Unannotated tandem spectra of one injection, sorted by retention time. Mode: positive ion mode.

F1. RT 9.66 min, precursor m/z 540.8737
-----
90.980:14
111.121:18
135.006:28
135.056:12
158.962:13
200.954:100
226.949:19
227.965:15
243.125:16
252.875:15
269.860:10
270.970:12
294.851:12
294.947:15
305.109:11
311.096:11
333.276:15
354.854:14
473.206:11
518.497:13
526.298:13
539.317:10
-----

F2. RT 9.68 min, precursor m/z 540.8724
-----
95.922:21
129.988:13
135.003:21
158.965:33
172.119:16
185.888:13
195.114:14
197.973:17
200.953:100
201.958:13
226.953:18
262.899:13
268.945:14
283.109:15
283.323:21
295.087:13
327.225:14
330.882:13
407.364:17
408.289:13
472.279:17
473.395:14
-----

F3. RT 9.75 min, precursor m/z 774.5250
-----
129.990:16
135.011:18
139.084:15
158.964:33
159.973:16
200.953:29
226.953:100
243.944:18
254.125:19
294.940:22
329.200:17
362.927:42
364.925:15
413.278:15
416.951:16
430.833:16
430.917:25
431.914:19
441.305:15
502.395:15
554.197:15
771.601:15
-----

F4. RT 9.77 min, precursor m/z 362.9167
-----
90.977:23
124.084:32
158.968:100
159.063:13
161.022:22
179.145:26
226.951:40
230.070:24
231.064:47
240.071:36
295.240:33
361.245:24
-----

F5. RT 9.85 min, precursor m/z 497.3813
-----
107.961:13
158.965:100
159.978:13
162.198:14
189.985:12
226.952:89
233.074:14
250.897:12
277.948:14
281.123:13
293.178:11
303.209:13
371.259:18
372.265:13
398.023:16
410.188:12
426.794:20
427.189:13
436.236:15
455.315:20
457.403:15
467.300:12
-----

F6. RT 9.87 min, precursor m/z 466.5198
-----
90.985:95
158.963:87
193.087:58
196.101:83
214.254:100
226.952:84
233.001:98
243.286:48
243.944:58
270.327:67
330.252:78
348.174:94
352.215:45
353.156:97
397.300:75
399.211:53
403.281:75
408.031:66
433.323:56
452.204:64
459.550:48
459.785:61
-----

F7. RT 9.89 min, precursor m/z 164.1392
-----
94.067:10
96.025:8
101.907:5
106.067:8
107.073:7
108.087:6
115.061:11
118.061:11
120.082:19
121.086:12
123.040:4
126.965:14
132.084:13
134.098:100
134.136:8
135.104:89
136.108:17
138.006:4
146.086:10
148.112:29
149.122:46
162.127:11
-----

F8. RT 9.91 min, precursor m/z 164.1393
-----
90.058:10
98.961:6
105.056:8
106.067:16
117.068:6
118.052:6
120.080:22
120.832:5
121.086:15
125.958:5
132.097:6
134.074:5
134.098:66
135.106:100
136.110:7
137.087:6
137.142:5
148.112:22
149.121:12
-----

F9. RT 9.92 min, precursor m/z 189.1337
-----
105.069:19
119.070:7
120.076:8
128.966:15
134.098:100
135.105:18
148.116:16
149.121:61
150.123:19
160.119:23
161.098:10
173.081:16
173.108:19
189.133:11
-----

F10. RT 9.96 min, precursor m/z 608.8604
-----
135.004:8
150.124:8
158.964:22
164.074:7
200.954:100
203.093:7
226.951:20
238.123:7
265.110:10
268.965:8
269.875:7
270.985:8
320.302:7
330.866:8
336.928:12
373.921:7
383.148:8
410.188:7
480.365:7
556.775:8
566.832:7
606.693:8
-----

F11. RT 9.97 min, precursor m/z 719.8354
-----
158.963:40
174.942:16
177.089:17
200.947:22
226.954:100
242.923:32
243.942:45
244.974:19
310.931:29
313.014:17
362.927:21
365.202:18
378.929:40
380.876:15
401.943:17
404.929:16
413.200:16
421.179:17
429.280:17
446.909:43
597.396:18
600.826:15
-----

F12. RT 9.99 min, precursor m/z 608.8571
-----
129.983:9
140.961:10
158.964:21
162.909:10
173.136:11
200.953:100
201.955:9
226.953:20
254.150:10
265.964:12
270.981:11
294.946:11
310.926:10
311.929:9
315.989:10
336.926:45
339.164:10
373.225:9
404.926:13
460.433:10
483.349:11
569.360:10
-----

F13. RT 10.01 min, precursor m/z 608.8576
-----
129.990:7
132.984:8
135.143:7
152.039:9
158.969:8
200.954:100
202.961:8
226.953:21
239.973:8
249.116:7
265.961:7
270.975:11
309.903:6
310.924:7
320.859:8
336.930:8
349.204:12
360.880:8
379.919:8
380.264:9
403.333:7
453.352:9
-----

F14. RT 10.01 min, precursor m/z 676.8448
-----
133.987:13
150.129:30
158.965:15
200.954:100
226.952:41
252.880:14
265.970:19
269.863:14
294.938:22
305.178:16
321.883:11
336.929:14
362.917:12
378.909:13
385.869:12
404.910:17
446.909:11
554.830:16
605.433:12
617.735:11
646.888:14
674.484:13
-----

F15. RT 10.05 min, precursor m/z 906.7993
-----
158.965:15
216.932:22
226.949:61
236.170:15
286.968:15
294.938:18
354.234:19
362.929:58
363.238:16
425.212:18
430.912:100
439.880:16
495.842:19
498.901:47
499.921:29
566.888:27
567.927:20
569.398:15
571.880:16
639.150:20
643.126:17
903.561:19
-----

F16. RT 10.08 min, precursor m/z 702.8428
-----
132.986:6
158.963:13
200.948:8
225.901:6
226.952:100
227.953:10
294.937:15
295.948:6
298.930:6
321.125:5
362.929:27
363.941:5
430.911:7
431.904:5
439.162:6
514.912:5
563.831:5
641.864:5
662.805:6
678.768:5
683.396:5
700.019:7
-----

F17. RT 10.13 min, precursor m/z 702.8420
-----
108.056:7
158.964:13
214.952:6
220.098:7
226.952:100
227.956:9
228.954:5
238.999:5
276.242:6
294.935:25
295.934:5
300.898:6
315.908:5
318.943:6
359.893:6
362.926:26
377.238:6
378.933:5
420.881:6
430.914:13
475.396:5
600.299:6
-----

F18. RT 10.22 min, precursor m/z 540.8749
-----
129.986:14
135.003:18
136.003:15
158.971:18
165.080:11
200.954:100
226.947:13
242.938:16
243.946:13
265.964:15
270.995:17
271.897:16
278.932:13
282.289:11
323.144:14
336.918:16
337.013:13
362.853:15
372.899:18
390.259:16
393.253:11
402.842:18
-----

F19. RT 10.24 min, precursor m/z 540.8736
-----
106.950:11
129.988:11
135.002:17
155.070:9
158.967:9
197.976:9
200.955:100
201.136:10
201.958:9
203.074:9
226.947:10
242.941:9
243.944:9
249.103:9
252.918:8
265.104:10
305.136:11
331.066:10
335.976:9
336.933:11
339.143:8
538.613:11
-----

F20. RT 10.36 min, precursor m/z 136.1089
-----
91.056:2
92.049:2
93.073:3
94.064:3
96.084:3
103.056:3
104.046:4
105.055:3
106.066:21
107.075:4
108.076:3
115.054:3
115.069:3
118.064:2
119.077:2
120.083:40
121.091:100
122.094:17
132.082:3
133.087:4
134.100:23
134.120:3
-----

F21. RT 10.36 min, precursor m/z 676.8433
-----
189.011:13
200.956:100
201.965:14
204.081:15
213.021:12
226.954:31
235.134:15
265.966:16
268.953:19
270.986:20
280.905:13
294.938:13
320.868:15
336.932:35
338.956:12
362.938:13
381.249:16
409.265:16
417.340:13
447.896:14
624.812:23
674.576:13
-----

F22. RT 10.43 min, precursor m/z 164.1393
-----
91.052:5
92.050:7
107.074:6
118.061:10
118.090:8
120.083:41
121.096:16
122.097:8
122.917:3
133.093:11
134.098:53
135.060:8
135.105:100
136.107:33
137.152:5
147.108:6
148.112:32
149.120:32
151.191:5
162.122:9
-----

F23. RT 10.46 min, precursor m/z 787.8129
-----
107.967:14
184.074:14
200.967:15
226.954:100
242.935:13
243.942:19
256.160:14
378.926:16
379.917:21
393.320:13
430.911:20
446.901:25
447.908:18
453.805:16
455.175:13
516.920:12
519.190:15
582.774:12
584.938:14
659.583:12
715.785:12
729.474:13
-----

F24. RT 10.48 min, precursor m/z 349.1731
-----
165.126:66
192.184:61
204.145:66
226.225:65
232.070:27
259.221:55
270.278:63
293.124:82
312.100:20
347.174:100
-----

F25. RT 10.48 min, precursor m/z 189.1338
-----
117.060:9
118.065:12
118.947:10
129.963:7
134.097:100
135.102:10
136.105:5
146.092:10
148.112:10
149.120:60
150.124:9
159.091:4
160.112:31
163.127:10
171.092:12
173.112:10
174.113:13
174.139:15
175.137:11
189.133:14
-----

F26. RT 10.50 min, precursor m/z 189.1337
-----
100.962:8
118.065:12
121.970:11
131.072:13
133.922:10
134.099:100
135.101:11
145.090:15
146.093:15
148.119:12
149.121:63
150.123:23
152.919:4
160.111:14
161.108:10
169.088:12
173.107:14
173.125:12
174.113:11
174.129:29
175.118:12
187.128:12
-----

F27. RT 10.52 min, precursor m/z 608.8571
-----
158.966:12
200.952:90
202.960:12
226.949:15
249.154:21
265.972:10
270.985:19
293.137:11
294.935:11
320.846:10
336.859:14
336.930:100
367.198:13
404.914:30
405.910:12
406.957:14
430.925:11
473.909:13
573.356:14
604.842:11
605.428:14
606.885:14
-----

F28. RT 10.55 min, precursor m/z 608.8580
-----
158.966:14
200.954:100
226.952:43
243.951:13
251.136:10
265.966:32
266.961:12
268.939:11
271.986:12
294.940:11
336.929:68
337.934:15
404.924:32
405.923:11
406.914:11
446.900:11
540.898:11
576.378:11
582.896:12
583.861:14
605.436:14
606.427:16
-----

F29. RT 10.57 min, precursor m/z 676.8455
-----
129.993:16
136.008:17
158.962:14
181.087:15
197.977:14
200.925:20
200.954:100
226.952:48
243.948:16
260.135:17
265.966:40
266.962:19
268.948:17
270.979:17
336.929:92
404.921:26
422.997:14
478.877:16
519.899:17
623.379:21
638.244:14
673.577:15
-----

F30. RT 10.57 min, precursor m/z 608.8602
-----
135.005:11
150.132:12
158.965:12
200.955:100
226.952:17
243.948:10
261.148:8
268.954:11
270.978:14
271.977:9
281.141:12
299.104:9
310.928:9
336.926:11
338.957:8
347.248:10
360.957:11
390.257:11
442.185:9
475.221:10
555.835:9
578.867:10
-----

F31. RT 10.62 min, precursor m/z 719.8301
-----
158.962:16
174.953:20
189.087:18
200.955:23
226.954:100
242.932:32
243.940:28
245.218:16
310.002:20
310.928:16
320.884:19
336.941:20
378.925:21
379.921:29
394.881:15
404.938:16
430.930:19
446.896:16
464.196:15
488.883:15
492.322:17
677.414:15
-----

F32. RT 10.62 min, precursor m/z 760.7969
-----
69.930:17
120.990:17
158.965:17
195.100:19
200.953:19
226.955:100
227.950:20
336.419:19
352.894:20
362.922:35
371.249:17
400.214:19
402.176:31
404.916:19
420.881:43
421.904:18
422.884:18
430.915:31
431.908:17
450.383:18
468.860:17
608.850:18
-----

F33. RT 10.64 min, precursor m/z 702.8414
-----
90.980:5
158.965:15
158.994:4
200.949:4
216.928:4
226.953:100
227.959:13
245.948:5
276.932:4
294.941:21
307.921:4
328.145:4
332.003:4
362.929:24
379.924:5
430.923:10
451.199:4
488.049:4
504.858:4
597.021:4
634.511:4
699.639:7
-----

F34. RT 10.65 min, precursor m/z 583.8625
-----
107.969:17
129.988:17
135.010:12
158.965:20
174.948:14
175.955:29
200.956:14
214.123:12
218.919:12
226.954:100
242.928:22
243.943:28
244.982:11
249.139:12
254.066:12
291.159:12
329.112:14
369.301:14
385.315:13
434.901:16
513.259:12
515.277:13
-----

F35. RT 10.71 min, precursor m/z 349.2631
-----
109.066:96
123.081:46
129.990:23
137.101:35
139.119:29
151.111:24
161.136:35
179.143:100
180.151:34
181.148:29
185.127:30
187.141:19
193.151:26
230.062:45
232.762:21
240.050:19
249.188:28
251.083:34
293.212:61
305.161:27
307.114:33
347.251:15
-----

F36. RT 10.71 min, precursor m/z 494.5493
-----
129.986:45
172.119:49
175.955:43
177.084:82
222.888:50
223.141:100
226.950:54
285.111:59
295.155:78
325.133:62
355.146:78
357.144:85
357.204:54
359.291:58
362.012:49
363.801:80
385.197:47
391.212:34
427.231:62
436.324:73
463.313:72
492.295:42
-----

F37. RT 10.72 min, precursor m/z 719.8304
-----
129.986:15
135.005:15
158.965:19
174.952:17
226.952:100
230.989:15
242.930:15
244.956:15
270.981:16
276.928:17
294.940:23
309.221:18
310.916:18
310.936:19
311.932:17
360.325:19
362.945:16
379.919:20
430.900:17
447.911:16
494.581:15
504.871:16
-----

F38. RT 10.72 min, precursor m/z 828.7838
-----
123.043:16
200.956:23
216.926:23
218.925:21
226.952:100
237.081:15
265.965:15
294.944:15
347.195:15
352.904:37
354.907:19
362.931:18
366.913:18
379.938:15
401.928:18
420.890:33
430.914:16
472.898:15
488.881:18
605.907:18
641.857:16
705.969:19
-----

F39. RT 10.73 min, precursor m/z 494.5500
-----
123.043:91
158.964:85
242.284:90
249.179:66
272.797:82
277.107:84
290.137:67
291.124:60
298.915:66
318.803:94
357.139:87
357.170:87
357.915:81
359.181:93
363.790:75
382.180:81
420.193:98
437.052:88
457.254:67
475.298:96
492.308:82
492.758:100
-----

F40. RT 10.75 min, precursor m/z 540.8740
-----
129.989:29
135.005:18
158.963:17
177.089:22
181.950:14
200.954:100
200.988:16
201.961:16
209.053:15
226.954:30
229.075:14
254.288:17
265.967:14
270.993:24
298.925:13
305.171:17
329.085:15
339.162:13
415.275:12
475.320:13
538.323:14
539.328:17
-----

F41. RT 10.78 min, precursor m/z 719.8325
-----
195.005:12
198.985:16
200.951:13
226.952:100
242.925:14
243.944:28
249.156:12
334.304:16
340.118:12
362.926:13
378.916:13
379.917:25
430.913:15
446.874:15
449.900:16
498.890:12
515.748:12
517.988:17
540.896:12
615.480:13
652.827:12
653.529:18
-----

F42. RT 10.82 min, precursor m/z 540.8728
-----
128.953:19
129.988:15
132.989:14
135.005:25
136.063:16
158.965:36
174.961:14
175.137:15
197.970:13
198.980:16
200.953:100
226.950:25
248.946:13
253.875:15
255.062:19
265.960:13
270.978:13
315.908:19
441.338:15
516.355:18
538.303:17
538.807:14
-----

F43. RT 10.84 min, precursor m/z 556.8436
-----
123.040:18
135.002:13
158.966:12
208.961:12
216.923:40
226.952:100
235.123:15
237.138:14
294.940:21
317.165:11
336.925:13
352.898:20
366.905:12
373.164:11
395.054:12
420.306:13
420.869:14
421.896:13
468.902:14
479.350:14
554.855:14
555.256:15
-----

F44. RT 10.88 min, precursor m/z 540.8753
-----
129.986:13
135.004:32
140.961:17
158.968:29
197.079:18
200.953:100
225.087:12
226.958:17
238.115:15
247.141:18
265.961:20
270.974:15
277.170:18
309.134:16
315.206:13
339.140:17
343.173:14
380.303:18
437.190:17
481.288:12
538.587:12
539.248:14
-----

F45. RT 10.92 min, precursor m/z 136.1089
-----
91.054:5
93.055:4
93.070:4
94.063:4
103.055:4
104.051:5
105.059:4
106.067:16
107.070:5
110.060:1
117.069:4
118.065:5
119.073:5
120.081:52
121.089:100
122.092:16
132.075:2
133.092:3
133.966:3
134.098:14
134.134:2
136.112:26
-----

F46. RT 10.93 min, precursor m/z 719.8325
-----
107.965:37
147.007:20
158.963:19
176.065:24
226.951:100
227.952:18
239.968:21
243.941:30
265.961:16
266.964:19
294.940:41
311.021:18
337.960:17
352.913:17
385.270:17
420.878:17
447.900:24
449.904:18
472.892:17
521.382:16
658.341:16
686.434:17
-----

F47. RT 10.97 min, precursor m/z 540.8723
-----
129.992:12
130.995:12
148.090:10
158.967:28
159.971:12
200.954:100
226.952:25
227.956:11
242.932:10
243.944:11
244.022:12
252.874:10
268.942:12
270.974:15
310.927:17
335.980:15
336.937:23
473.308:13
481.313:16
493.355:15
497.425:10
507.265:14
-----

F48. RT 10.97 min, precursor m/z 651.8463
-----
106.948:16
107.966:15
152.951:13
158.963:34
158.993:14
226.953:100
227.959:13
233.041:17
242.923:13
243.947:22
261.227:15
281.153:17
292.109:15
303.106:15
307.225:17
315.191:15
335.769:18
338.194:14
350.260:18
431.916:16
538.849:15
621.385:15
-----

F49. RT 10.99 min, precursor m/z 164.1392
-----
104.048:7
105.055:5
106.070:11
107.072:5
115.055:11
120.084:10
121.087:11
122.096:6
132.107:6
133.072:6
134.098:52
134.993:5
135.105:100
135.142:5
136.075:5
136.108:22
145.093:7
147.106:6
148.114:16
149.123:23
150.125:5
164.143:13
-----

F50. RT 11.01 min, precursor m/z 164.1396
-----
91.054:6
104.052:4
105.069:5
106.066:11
108.077:6
115.057:7
120.083:16
120.155:2
121.090:20
122.102:5
123.094:5
133.088:4
134.098:65
135.105:100
136.105:14
137.101:4
146.095:12
147.112:7
148.113:33
149.120:21
150.122:8
164.143:20
-----

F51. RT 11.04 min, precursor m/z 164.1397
-----
93.076:7
94.079:6
105.073:5
106.066:6
107.088:6
116.835:6
117.061:5
119.074:12
120.080:15
121.088:7
122.103:6
132.081:7
133.083:6
134.097:83
135.104:100
136.106:26
137.109:6
146.093:6
146.134:6
148.113:20
149.121:29
164.143:36
-----

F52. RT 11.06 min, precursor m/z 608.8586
-----
130.988:13
135.000:10
158.963:21
200.951:100
202.960:9
202.991:11
226.954:29
265.963:23
270.974:21
292.150:9
310.919:12
317.906:9
336.925:31
351.277:9
352.905:11
371.180:10
378.913:9
385.274:27
386.250:9
460.852:9
563.316:11
606.431:11
-----

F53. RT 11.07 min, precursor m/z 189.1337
-----
91.056:13
117.055:16
118.071:23
120.082:14
120.910:13
122.941:19
134.098:100
135.098:17
145.073:14
148.111:7
149.122:49
150.133:18
157.074:15
158.093:15
160.114:10
172.100:17
173.113:16
174.080:12
174.113:12
175.113:7
175.137:10
-----

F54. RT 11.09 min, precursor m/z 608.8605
-----
158.964:26
200.952:100
200.993:17
201.960:18
226.954:54
244.961:16
265.956:28
270.975:16
294.945:25
298.074:20
329.235:14
336.928:65
338.936:30
338.988:16
339.965:18
379.188:15
381.295:16
403.935:14
404.909:34
470.928:28
474.897:24
540.372:16
-----

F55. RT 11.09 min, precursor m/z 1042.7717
-----
158.962:38
226.953:67
243.931:17
294.940:17
329.048:19
362.929:31
363.921:14
364.153:18
430.914:100
498.897:30
499.907:14
566.878:50
634.881:68
702.853:28
702.914:19
703.936:15
769.822:17
770.852:31
773.127:15
841.856:16
906.805:17
944.311:18
-----

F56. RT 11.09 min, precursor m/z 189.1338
-----
115.054:13
121.092:17
130.067:12
132.079:20
134.098:100
135.101:17
144.080:5
145.090:13
146.096:11
147.105:15
148.115:43
149.120:54
150.122:29
150.148:13
151.127:14
158.100:10
159.105:16
160.111:11
171.091:11
174.111:32
174.139:27
175.134:12
-----

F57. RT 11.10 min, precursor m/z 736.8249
-----
158.961:29
226.951:100
294.948:17
331.188:22
332.207:17
333.198:17
336.917:43
341.260:18
362.924:27
362.951:18
394.887:17
396.926:17
430.915:48
462.888:17
464.901:17
467.910:19
500.909:20
530.889:31
600.346:19
634.885:31
733.511:23
734.543:27
-----

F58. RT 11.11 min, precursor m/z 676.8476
-----
158.963:21
200.958:24
226.951:100
243.937:13
265.957:29
268.967:26
270.979:21
336.926:37
362.918:18
395.366:20
402.940:21
404.911:49
405.908:13
405.966:13
434.893:20
437.195:17
472.895:67
514.877:14
537.337:15
539.910:22
578.829:14
590.474:19
-----

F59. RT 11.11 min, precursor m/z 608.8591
-----
111.043:16
129.985:13
135.006:17
136.002:11
158.965:60
197.981:19
200.953:100
201.005:12
202.963:11
216.923:13
226.947:31
252.206:14
265.967:15
266.986:12
270.985:15
271.055:16
331.116:16
336.927:27
421.248:13
469.927:15
605.771:14
606.423:13
-----

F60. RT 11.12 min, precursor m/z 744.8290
-----
129.992:15
153.056:14
158.969:26
159.967:18
200.955:80
216.920:17
226.954:100
242.919:16
265.965:51
268.946:16
270.983:19
294.945:15
333.952:16
335.129:14
336.928:75
362.926:30
381.299:15
404.915:28
471.036:15
473.835:14
514.889:19
696.600:14
-----

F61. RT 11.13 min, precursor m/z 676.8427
-----
128.960:20
158.964:40
163.000:15
173.081:17
200.957:21
206.174:17
226.951:35
265.964:24
326.904:15
336.928:68
336.970:16
338.931:20
344.230:16
363.944:16
391.100:16
404.916:100
423.256:16
469.932:15
472.899:33
473.961:17
474.161:16
514.912:17
-----

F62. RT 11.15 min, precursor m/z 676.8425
-----
200.954:49
216.917:16
226.953:48
265.964:61
268.961:18
270.976:30
286.139:22
323.867:19
336.927:100
339.076:16
404.915:91
406.968:29
430.912:16
447.911:23
449.908:21
469.932:28
472.902:59
498.894:18
541.414:19
542.934:17
582.878:18
673.407:18
-----

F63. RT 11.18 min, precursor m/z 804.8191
-----
225.116:15
226.951:100
294.939:12
295.938:13
310.920:15
362.928:40
395.889:14
401.963:14
430.913:23
432.921:12
498.896:16
515.911:15
566.899:16
567.904:15
641.846:13
667.040:13
668.836:18
668.959:17
702.859:19
791.817:13
801.631:12
803.018:14
-----

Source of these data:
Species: Acropora yongei
Acquired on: maXis
Preparation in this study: Coral tissue extracted in 70% methanol, amitriptyline standard added, methanol blanks on 96-well plates; UPLC C18 with maXis Q-TOF, positive ESI, data-dependent MS/MS.
Extract: 70% methanol
Method: C18 UPLC, positive ESI, maXis Q-TOF
Material: coral tissue extract
Dataset: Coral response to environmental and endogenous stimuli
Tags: coral, bleaching, growth, ontogeny
